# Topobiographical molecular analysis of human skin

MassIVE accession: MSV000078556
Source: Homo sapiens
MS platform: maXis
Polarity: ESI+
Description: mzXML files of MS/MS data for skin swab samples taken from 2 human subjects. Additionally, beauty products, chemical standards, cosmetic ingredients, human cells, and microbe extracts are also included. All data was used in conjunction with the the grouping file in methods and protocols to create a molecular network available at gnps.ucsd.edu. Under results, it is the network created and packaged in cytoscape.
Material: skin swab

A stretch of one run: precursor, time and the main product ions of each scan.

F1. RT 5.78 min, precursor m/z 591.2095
589.387(7)
589.346(5)
589.301(4)
588.371(6)
558.343(4)
537.474(5)
529.269(4)
453.179(5)
437.351(4)
399.264(4)
364.186(5)
337.099(6)
309.104(5)
308.098(19)
307.095(100)
275.200(5)
243.166(4)
227.072(4)
164.080(4)
163.074(17)
133.104(6)
125.093(4)

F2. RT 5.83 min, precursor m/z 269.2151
269.211(11)
267.155(10)
263.164(6)
262.120(6)
259.138(7)
255.242(6)
251.213(6)
229.213(7)
229.075(7)
224.210(15)
223.248(7)
223.205(100)
217.192(6)
215.179(10)
212.146(8)
205.177(8)
184.141(7)
183.138(24)
159.120(11)
142.134(6)
135.080(11)
123.119(12)

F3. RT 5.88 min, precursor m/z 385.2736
383.283(62)
365.272(53)
341.238(44)
304.118(65)
298.678(68)
283.246(62)
282.176(62)
277.217(74)
272.053(62)
259.164(59)
255.252(68)
254.043(62)
237.162(56)
231.946(56)
227.201(59)
223.174(59)
195.138(71)
182.112(47)
139.007(59)
138.085(100)
133.087(59)
91.054(65)

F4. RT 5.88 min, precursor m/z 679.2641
677.399(6)
677.333(6)
677.235(6)
661.424(5)
594.634(5)
503.287(6)
466.725(5)
398.196(5)
397.241(5)
376.212(5)
367.135(6)
366.134(14)
365.134(82)
345.160(7)
338.105(29)
337.204(6)
337.105(100)
317.182(7)
215.052(5)
199.113(5)
187.148(4)
177.112(9)

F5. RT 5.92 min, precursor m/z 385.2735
367.159(14)
365.116(16)
357.332(20)
353.271(16)
327.082(17)
307.124(24)
305.197(17)
245.245(21)
221.188(21)
197.099(53)
196.094(100)
138.090(41)
133.100(17)
117.089(17)
111.049(24)

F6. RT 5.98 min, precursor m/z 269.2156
267.158(16)
251.199(9)
250.233(8)
234.198(10)
233.189(28)
215.179(43)
206.199(17)
205.195(100)
177.160(9)
163.114(8)
153.091(10)
149.132(20)
139.075(11)
137.132(11)
135.119(21)
123.117(17)
122.100(8)
121.102(28)
111.079(11)
109.103(14)
107.087(8)
93.069(8)

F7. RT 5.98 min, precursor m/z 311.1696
309.138(8)
291.197(5)
277.223(5)
263.205(6)
162.993(5)
162.102(5)
161.096(50)
146.071(9)
137.047(5)
136.047(11)
135.044(100)
118.077(6)
115.055(9)
109.102(6)
104.058(6)
93.072(5)

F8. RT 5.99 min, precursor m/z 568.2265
566.323(8)
505.157(5)
399.246(7)
385.128(11)
343.104(6)
342.103(17)
341.100(61)
305.155(6)
287.147(9)
272.141(6)
261.107(5)
241.112(5)
194.090(12)
193.085(49)
177.965(5)
150.061(30)
149.059(100)
137.098(5)
127.078(5)
121.068(7)
106.035(11)
105.034(39)

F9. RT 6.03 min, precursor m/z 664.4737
648.441(10)
647.437(24)
566.412(7)
455.352(6)
367.143(14)
366.141(14)
365.136(100)
350.197(7)
345.100(7)
323.146(7)
313.051(6)
265.151(8)
235.194(6)
221.058(6)
208.117(7)
183.018(7)
163.073(7)
149.094(8)
135.075(6)
121.068(10)
107.085(7)
106.037(7)

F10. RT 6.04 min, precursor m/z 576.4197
561.392(28)
560.386(65)
559.388(100)
510.233(16)
448.265(23)
447.259(23)
416.083(16)
366.142(18)
321.248(18)
313.269(18)
303.236(16)
249.055(18)
235.136(19)
224.086(15)
213.097(15)
207.066(18)
195.096(17)
188.101(18)
177.114(16)
122.107(17)
121.065(31)
117.068(22)

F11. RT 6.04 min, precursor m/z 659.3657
657.360(5)
535.300(5)
499.276(5)
456.312(6)
372.120(6)
366.140(23)
365.137(100)
362.128(6)
335.299(6)
315.201(6)
309.288(5)
304.232(5)
257.155(5)
243.151(6)
240.236(6)
237.167(5)
227.195(6)
213.134(6)
161.097(6)
111.080(7)
107.046(5)
106.037(6)

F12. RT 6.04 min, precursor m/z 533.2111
531.373(3)
522.152(2)
521.147(6)
515.356(3)
504.138(7)
503.203(2)
503.138(18)
400.115(2)
399.109(13)
382.100(2)
381.100(7)
364.131(3)
363.131(21)
362.128(100)
359.081(4)
341.073(3)
301.111(2)
295.089(3)
178.999(3)
163.076(13)
106.038(2)
105.034(13)

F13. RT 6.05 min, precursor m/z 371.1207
369.152(8)
337.023(7)
330.149(7)
329.135(6)
311.059(12)
310.326(8)
309.096(15)
288.004(6)
270.000(7)
269.210(7)
253.016(11)
237.002(6)
212.978(7)
192.991(8)
181.012(6)
179.003(6)
165.009(6)
164.077(9)
163.075(100)
107.047(6)
106.037(18)
105.034(93)

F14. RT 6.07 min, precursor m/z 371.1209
368.421(10)
357.034(8)
353.268(8)
311.060(10)
310.101(9)
309.096(15)
295.061(8)
293.031(8)
279.232(8)
255.017(13)
253.016(9)
238.013(7)
196.976(7)
191.001(9)
173.003(7)
165.081(12)
163.075(100)
163.016(7)
151.991(8)
136.989(8)
119.088(8)
105.034(99)

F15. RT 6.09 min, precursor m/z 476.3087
460.264(8)
457.290(7)
365.138(6)
362.170(7)
362.117(6)
323.166(8)
309.205(16)
309.152(10)
277.146(7)
235.131(6)
235.096(6)
234.107(7)
219.123(7)
192.112(19)
191.106(100)
173.099(10)
164.073(6)
163.072(7)
153.126(6)
135.081(19)
127.114(6)
114.101(6)

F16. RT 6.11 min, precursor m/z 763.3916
594.707(2)
467.210(2)
438.204(2)
437.771(2)
436.082(4)
435.088(2)
423.239(4)
422.296(2)
422.237(17)
421.232(100)
419.185(3)
417.086(3)
367.148(2)
366.150(5)
365.135(14)
321.143(10)
221.054(4)
203.042(4)
163.077(4)
146.980(5)
127.069(2)
105.036(3)

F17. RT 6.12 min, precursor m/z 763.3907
761.215(2)
527.254(2)
497.279(2)
464.155(2)
461.269(2)
435.084(5)
423.276(2)
423.239(5)
422.236(25)
421.231(100)
420.515(3)
419.071(2)
417.196(3)
366.145(4)
365.135(20)
321.147(7)
245.176(2)
241.180(2)
203.043(4)
197.009(4)
146.980(3)
133.082(2)

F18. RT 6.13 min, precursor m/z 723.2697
487.872(3)
465.064(3)
412.037(3)
384.114(3)
383.109(12)
382.115(25)
381.110(100)
375.746(4)
365.138(5)
321.116(2)
293.216(2)
283.189(3)
255.045(3)
253.148(3)
249.190(2)
233.137(3)
225.174(3)
200.054(2)
191.077(4)
177.112(5)
155.039(3)
99.050(3)

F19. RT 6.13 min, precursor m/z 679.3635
677.450(12)
677.364(10)
658.191(8)
508.304(7)
507.264(6)
469.310(6)
382.267(6)
373.748(7)
366.140(24)
365.136(100)
363.780(7)
355.209(12)
343.201(7)
338.107(12)
337.206(16)
337.105(32)
333.161(6)
243.154(7)
204.061(7)
173.134(6)
146.096(7)
129.065(7)

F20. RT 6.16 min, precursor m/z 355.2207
353.211(8)
331.301(9)
331.213(8)
319.188(7)
296.292(10)
280.229(6)
275.263(7)
254.249(20)
223.203(6)
211.024(10)
187.025(18)
162.141(7)
154.094(7)
153.087(7)
145.095(7)
137.135(8)
135.118(8)
127.089(6)
125.982(6)
108.074(25)
107.070(100)
89.062(9)

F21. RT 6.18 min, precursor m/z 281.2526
264.239(28)
263.236(86)
246.230(47)
245.224(100)
237.222(36)
222.225(28)
219.211(64)
207.179(32)
199.169(31)
193.157(72)
179.177(49)
179.138(45)
165.126(44)
163.145(30)
151.146(30)
147.116(32)
139.116(28)
135.114(30)
133.099(32)
123.117(36)
111.119(60)
95.086(56)

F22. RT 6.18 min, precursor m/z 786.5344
786.524(81)
784.404(8)
781.183(7)
771.495(10)
770.505(16)
769.497(14)
750.914(7)
703.436(12)
672.087(7)
664.183(7)
636.391(8)
587.823(7)
416.266(7)
331.220(7)
287.191(7)
273.843(7)
229.214(7)
228.204(30)
227.200(100)
173.095(8)
123.078(7)
109.103(8)

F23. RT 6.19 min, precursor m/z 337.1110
335.221(13)
335.181(14)
335.125(100)
334.335(17)
295.168(28)
280.066(17)
235.139(21)
234.999(16)
227.165(16)
211.024(17)
209.096(21)
195.108(16)
169.204(17)

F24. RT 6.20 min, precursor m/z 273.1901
256.181(19)
255.173(100)
226.138(16)
225.130(65)
217.193(22)
209.099(17)
199.134(11)
198.136(11)
197.132(75)
183.114(15)
182.112(23)
169.103(15)
167.086(21)
157.101(14)
157.064(13)
149.132(14)
141.068(18)
133.104(11)
128.065(11)
123.116(22)
105.075(15)
95.090(12)

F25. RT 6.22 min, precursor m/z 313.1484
311.225(7)
292.131(7)
283.035(7)
278.219(7)
274.106(7)
189.126(7)
183.177(8)
177.093(12)
169.121(7)
167.033(7)
158.156(7)
150.026(14)
149.060(60)
149.023(100)
137.044(7)
125.133(7)
123.115(7)
121.030(11)
111.116(7)
107.083(7)
101.020(7)
91.055(21)

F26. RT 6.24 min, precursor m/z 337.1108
335.220(23)
335.122(100)
334.190(33)
320.201(35)
316.146(25)
314.142(48)
311.135(31)
296.146(23)
295.169(44)
291.127(52)
275.154(33)
273.119(32)
257.107(23)
237.186(25)
221.115(36)
220.158(22)
207.174(21)
195.083(21)
183.180(21)
177.003(23)
133.090(22)
115.971(21)

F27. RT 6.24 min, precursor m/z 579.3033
579.310(27)
577.330(18)
560.334(6)
497.249(6)
363.280(6)
355.212(13)
346.798(7)
337.200(14)
330.204(6)
316.827(7)
302.145(31)
301.140(100)
300.733(6)
270.121(6)
221.135(8)
215.031(6)
207.172(6)
187.143(7)
153.028(6)
145.103(7)
141.086(6)
123.045(6)

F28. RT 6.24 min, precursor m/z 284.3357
276.160(65)
275.152(25)
265.215(62)
257.135(29)
243.135(35)
240.233(38)
239.239(35)
239.131(100)
235.084(35)
229.196(84)
220.219(35)
202.186(35)
194.159(42)
191.184(40)
183.184(35)
181.156(44)
170.040(36)
167.140(49)
139.118(36)
123.117(55)
94.078(45)

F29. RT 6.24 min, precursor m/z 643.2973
628.463(11)
443.267(8)
428.754(7)
383.205(9)
366.137(40)
365.134(100)
343.219(38)
343.185(8)
334.208(7)
305.211(7)
303.120(8)
253.207(7)
228.185(7)
227.129(9)
193.124(8)
185.141(8)
155.093(9)
145.074(9)
135.117(8)
131.085(7)
107.096(7)
91.058(8)

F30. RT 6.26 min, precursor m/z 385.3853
383.249(4)
383.203(4)
367.218(4)
361.172(5)
360.153(6)
356.105(5)
349.270(5)
326.335(4)
325.328(30)
324.324(100)
321.141(5)
311.201(4)
302.273(5)
275.152(8)
245.155(4)
243.064(5)
228.038(4)
227.213(5)
204.188(4)
191.107(5)
171.112(5)

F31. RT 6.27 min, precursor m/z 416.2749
369.895(2)
358.193(2)
336.316(6)
321.290(5)
320.288(24)
319.285(100)
318.921(3)
290.109(2)
281.122(2)
271.220(2)
247.204(2)
237.226(2)
177.101(2)
152.097(3)
151.097(31)
141.185(2)
141.110(5)
133.088(7)
131.049(2)
125.058(2)
124.992(2)
105.034(2)

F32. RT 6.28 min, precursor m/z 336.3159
334.165(33)
323.017(39)
320.279(37)
319.277(100)
314.150(41)
313.210(39)
309.134(31)
308.904(41)
302.134(47)
275.061(43)
259.199(43)
257.975(45)
219.094(41)
194.115(39)
193.965(37)
181.089(41)
151.097(88)
149.132(43)
149.058(51)
145.969(41)
137.007(41)
107.069(39)

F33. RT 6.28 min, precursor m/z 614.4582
603.904(6)
599.422(7)
598.428(10)
597.418(23)
582.340(5)
427.258(7)
403.292(5)
401.215(5)
377.190(8)
341.123(5)
339.165(5)
339.118(6)
337.107(28)
301.140(9)
228.879(6)
228.203(16)
227.200(100)
205.199(5)
177.092(13)
159.090(5)
137.126(5)
110.106(5)

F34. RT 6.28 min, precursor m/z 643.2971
641.426(9)
640.445(6)
639.293(6)
627.472(7)
507.314(7)
460.279(6)
435.333(7)
433.381(6)
367.145(6)
367.104(12)
366.135(9)
365.134(100)
349.142(7)
321.240(9)
302.147(8)
271.135(6)
255.227(7)
227.201(17)
213.108(6)
175.138(6)
123.118(7)
102.074(8)

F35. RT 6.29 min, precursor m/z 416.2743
414.249(3)
396.322(3)
369.200(3)
359.225(3)
336.314(6)
320.289(15)
319.284(100)
293.209(3)
257.249(3)
254.160(3)
196.064(4)
171.136(3)
171.117(4)
152.100(5)
151.097(24)
151.020(3)
143.070(5)
141.107(3)
133.087(5)
113.131(3)
111.112(3)
105.034(5)

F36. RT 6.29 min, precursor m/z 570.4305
568.439(10)
567.375(8)
555.400(15)
554.399(19)
553.393(30)
553.339(10)
494.229(9)
437.190(9)
437.081(8)
366.253(8)
359.278(8)
301.139(10)
272.741(8)
228.207(25)
227.201(100)
207.071(8)
189.125(7)
177.051(12)
167.146(8)
165.130(10)
149.030(8)
95.083(13)

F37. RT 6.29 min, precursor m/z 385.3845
383.271(6)
383.200(36)
371.265(7)
369.051(8)
362.151(7)
327.140(6)
326.332(4)
325.328(8)
325.201(6)
324.326(100)
299.060(7)
261.098(7)
225.171(6)
225.050(6)
216.114(7)
205.048(6)
177.112(6)
157.130(9)
111.079(7)
105.068(6)

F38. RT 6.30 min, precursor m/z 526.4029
523.376(5)
523.294(5)
510.372(7)
509.368(18)
496.286(4)
419.179(4)
413.269(4)
327.202(7)
228.205(11)
227.201(100)
221.158(4)
221.131(4)
209.151(4)
179.110(4)
177.113(9)
155.105(6)
135.082(4)
133.085(4)
131.085(4)
125.096(8)
121.108(4)
121.066(4)

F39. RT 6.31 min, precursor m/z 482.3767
480.875(7)
465.343(20)
449.306(7)
445.290(7)
444.154(5)
402.267(8)
401.262(6)
367.189(5)
313.273(8)
301.060(5)
255.169(5)
243.168(10)
229.205(5)
228.202(16)
227.200(100)
227.130(7)
225.153(12)
212.140(6)
210.092(5)
133.087(5)
123.078(5)
112.086(9)

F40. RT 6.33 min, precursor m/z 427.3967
427.391(13)
410.179(2)
407.333(2)
363.299(1)
326.330(4)
325.329(28)
324.326(100)
324.226(1)
309.239(2)
279.278(2)
271.168(2)
271.138(2)
263.235(1)
224.122(2)
201.082(2)
199.119(1)
169.991(1)
159.112(2)
129.071(1)
121.062(1)
120.090(2)
110.110(1)

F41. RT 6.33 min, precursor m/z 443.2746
405.297(6)
391.142(5)
366.317(11)
364.311(60)
363.311(100)
362.125(5)
339.421(6)
299.228(5)
291.201(9)
285.153(6)
258.259(6)
197.132(5)
196.124(5)
195.125(61)
178.169(6)
177.112(10)
171.120(5)
156.861(7)
151.096(5)
135.946(5)
99.119(7)
99.042(10)

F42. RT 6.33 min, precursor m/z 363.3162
361.282(25)
361.187(25)
324.334(27)
267.227(34)
257.247(21)
247.219(25)
243.102(21)
213.213(22)
196.134(32)
195.122(80)
178.116(29)
177.109(21)
163.077(100)
159.117(45)
157.060(22)
152.104(27)
135.115(26)
133.086(44)
117.068(26)
115.080(24)
107.081(25)
105.034(35)

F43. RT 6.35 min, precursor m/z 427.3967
413.311(2)
408.336(4)
403.159(2)
392.323(2)
380.245(2)
326.334(3)
325.328(28)
324.326(100)
323.808(2)
320.838(1)
307.668(2)
263.100(2)
239.148(3)
234.231(2)
213.213(1)
175.981(2)
133.086(2)
130.008(3)
129.979(2)
128.068(1)
116.063(2)
96.090(2)

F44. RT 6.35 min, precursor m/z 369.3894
367.140(25)
345.209(17)
325.324(40)
324.325(100)
308.146(20)
258.313(19)
227.123(32)
165.094(18)
163.112(20)
163.074(20)
145.105(22)
107.081(21)

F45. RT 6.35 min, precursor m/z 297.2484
297.246(8)
279.229(14)
257.245(5)
257.139(5)
252.239(13)
251.238(63)
233.227(7)
209.194(5)
186.146(7)
184.140(13)
183.137(100)
177.088(14)
169.158(40)
169.124(5)
167.144(5)
141.127(8)
139.111(10)
123.116(8)
119.084(5)
115.057(6)
113.061(5)
109.102(12)

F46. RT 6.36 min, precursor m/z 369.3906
367.262(15)
367.138(36)
352.161(19)
350.293(31)
335.255(18)
328.198(27)
327.200(38)
325.331(31)
324.324(100)
321.230(19)
315.162(17)
314.174(26)
293.220(19)
292.199(20)
260.164(17)
227.126(17)
160.120(19)
157.090(19)
153.055(20)
142.941(17)
121.068(19)
119.079(17)

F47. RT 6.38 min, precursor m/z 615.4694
613.476(8)
613.387(18)
612.464(4)
377.199(3)
348.707(3)
321.233(4)
320.228(18)
319.223(100)
273.164(4)
266.113(4)
233.171(3)
221.150(3)
207.140(4)
191.110(5)
187.154(3)
178.122(3)
178.097(4)
177.090(4)
163.074(3)
138.090(3)
133.087(8)
115.080(3)

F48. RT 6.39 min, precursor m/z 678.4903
663.462(26)
662.457(33)
661.456(100)
557.321(27)
496.269(27)
467.240(25)
366.144(47)
365.137(93)
337.191(26)
337.106(48)
319.214(34)
247.203(57)
245.148(27)
209.985(26)
194.129(26)
193.119(25)
155.101(27)
149.062(27)
147.085(26)
140.982(25)
103.053(25)
101.952(25)

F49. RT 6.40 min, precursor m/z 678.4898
663.459(27)
662.456(49)
661.451(100)
597.338(21)
385.149(19)
379.152(51)
365.133(98)
339.160(16)
337.101(99)
337.005(17)
325.195(16)
317.219(25)
291.235(29)
275.180(18)
273.215(17)
260.780(18)
248.224(21)
247.209(24)
243.126(18)
211.132(24)
209.119(16)
93.074(18)

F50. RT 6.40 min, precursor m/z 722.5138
722.505(100)
720.976(8)
706.489(13)
705.468(16)
494.296(7)
475.333(8)
402.903(7)
379.147(12)
365.145(15)
363.242(8)
337.094(7)
319.227(9)
315.173(8)
280.269(8)
230.202(8)
194.118(8)
177.112(12)
165.091(7)
147.112(8)
133.082(7)
121.066(8)
104.064(8)

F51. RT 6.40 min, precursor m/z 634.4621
634.453(100)
619.436(10)
618.427(26)
617.429(16)
573.392(7)
491.282(8)
439.762(8)
361.199(10)
355.240(7)
353.240(7)
339.225(9)
339.154(12)
338.106(20)
337.108(26)
319.233(9)
291.232(8)
287.171(8)
268.220(8)
232.124(8)
177.113(14)
133.090(10)
103.039(7)

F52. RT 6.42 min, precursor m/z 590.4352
587.350(10)
575.407(9)
574.403(57)
573.398(100)
560.362(11)
549.091(9)
447.263(34)
427.269(10)
357.231(12)
295.227(12)
291.231(14)
282.824(12)
265.160(10)
247.208(20)
221.141(21)
209.136(10)
177.112(18)
155.068(10)
149.097(10)
133.085(28)
121.066(9)
97.065(10)

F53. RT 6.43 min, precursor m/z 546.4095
531.379(13)
530.377(40)
529.375(100)
519.001(13)
405.246(9)
404.240(21)
403.235(46)
397.336(8)
359.207(13)
336.275(10)
335.255(17)
317.244(11)
292.243(9)
291.227(11)
265.160(12)
221.143(18)
211.133(16)
134.091(8)
133.086(34)
131.076(8)
121.099(11)
121.064(11)

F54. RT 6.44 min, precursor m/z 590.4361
587.412(36)
574.407(53)
573.396(100)
529.406(19)
485.324(19)
447.263(18)
309.191(19)
303.117(18)
301.278(18)
291.230(51)
271.264(19)
257.244(18)
243.148(20)
235.139(20)
233.116(19)
179.110(19)
177.113(24)
133.084(40)
126.101(19)
121.065(31)
117.098(21)
93.072(18)

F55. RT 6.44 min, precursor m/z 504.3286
502.371(14)
501.280(4)
487.351(5)
486.348(11)
485.348(18)
425.367(10)
424.362(22)
408.340(24)
407.336(100)
360.212(3)
359.207(14)
335.265(3)
291.233(5)
257.247(6)
239.148(8)
236.131(4)
209.116(4)
183.126(3)
177.113(4)
133.086(8)
121.101(4)
89.058(4)

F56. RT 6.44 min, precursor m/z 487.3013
487.308(10)
485.349(15)
481.277(6)
446.210(7)
444.096(6)
409.334(9)
408.338(37)
407.336(100)
369.246(6)
364.317(6)
363.309(6)
359.205(11)
301.280(9)
257.250(13)
239.148(29)
233.058(5)
204.145(6)
177.110(9)
169.193(6)
133.087(16)
109.099(6)
97.099(8)

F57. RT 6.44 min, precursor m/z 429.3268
417.227(70)
411.328(83)
409.358(77)
395.292(80)
357.227(87)
344.204(67)
329.664(83)
315.264(67)
312.306(77)
311.183(70)
271.241(70)
258.250(67)
237.161(100)
223.061(80)
211.119(80)
206.074(90)
157.103(63)
147.117(63)
144.066(63)
121.105(80)
121.064(77)
102.066(80)

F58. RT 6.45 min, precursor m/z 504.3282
502.372(11)
487.359(2)
486.347(14)
485.346(23)
429.310(2)
425.366(8)
424.363(37)
409.342(6)
408.340(20)
407.337(100)
360.212(3)
359.207(17)
335.257(3)
301.273(3)
291.227(3)
280.113(3)
265.160(3)
257.248(5)
239.151(6)
213.220(4)
177.111(13)
133.087(9)

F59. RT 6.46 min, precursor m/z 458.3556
455.257(8)
443.326(14)
442.320(31)
441.321(77)
421.315(8)
362.216(10)
317.177(13)
316.183(27)
315.180(100)
304.243(8)
295.225(8)
271.001(9)
227.126(12)
209.117(9)
201.093(8)
184.128(9)
177.114(12)
165.093(12)
154.937(8)
144.085(8)
133.107(9)
119.083(8)

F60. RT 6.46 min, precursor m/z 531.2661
529.347(100)
512.360(43)
493.359(42)
479.334(43)
453.321(42)
451.305(57)
407.337(42)
403.230(53)
357.223(49)
353.218(62)
323.729(43)
319.223(66)
223.189(43)
213.108(42)
186.097(42)
177.111(62)
166.079(45)
142.938(68)
133.087(81)
131.078(40)
123.129(47)
98.104(47)

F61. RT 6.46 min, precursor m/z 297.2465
279.231(35)
262.227(16)
261.221(32)
257.246(13)
251.236(31)
244.218(13)
243.210(33)
234.231(21)
233.225(100)
167.143(40)
167.113(13)
153.091(13)
151.148(22)
149.133(18)
137.133(16)
135.118(35)
135.082(13)
125.062(13)
123.117(14)
121.102(38)
109.100(14)
107.084(34)

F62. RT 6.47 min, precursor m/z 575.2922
573.405(100)
572.464(46)
565.402(50)
564.900(47)
497.435(34)
456.339(39)
455.350(43)
451.296(34)
383.246(41)
342.770(35)
337.103(43)
325.692(35)
316.728(34)
309.207(47)
275.193(47)
232.131(36)
193.090(46)
191.102(34)
177.111(47)
163.074(70)
149.060(46)
133.087(65)

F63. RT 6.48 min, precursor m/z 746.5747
744.549(30)
729.543(10)
725.393(14)
716.457(8)
643.750(8)
555.315(10)
485.373(19)
484.371(56)
483.367(100)
419.749(9)
313.269(19)
265.161(8)
240.168(9)
231.123(9)
200.015(8)
183.120(8)
171.097(8)
135.083(8)
133.082(11)
113.061(11)
109.097(9)
97.103(16)
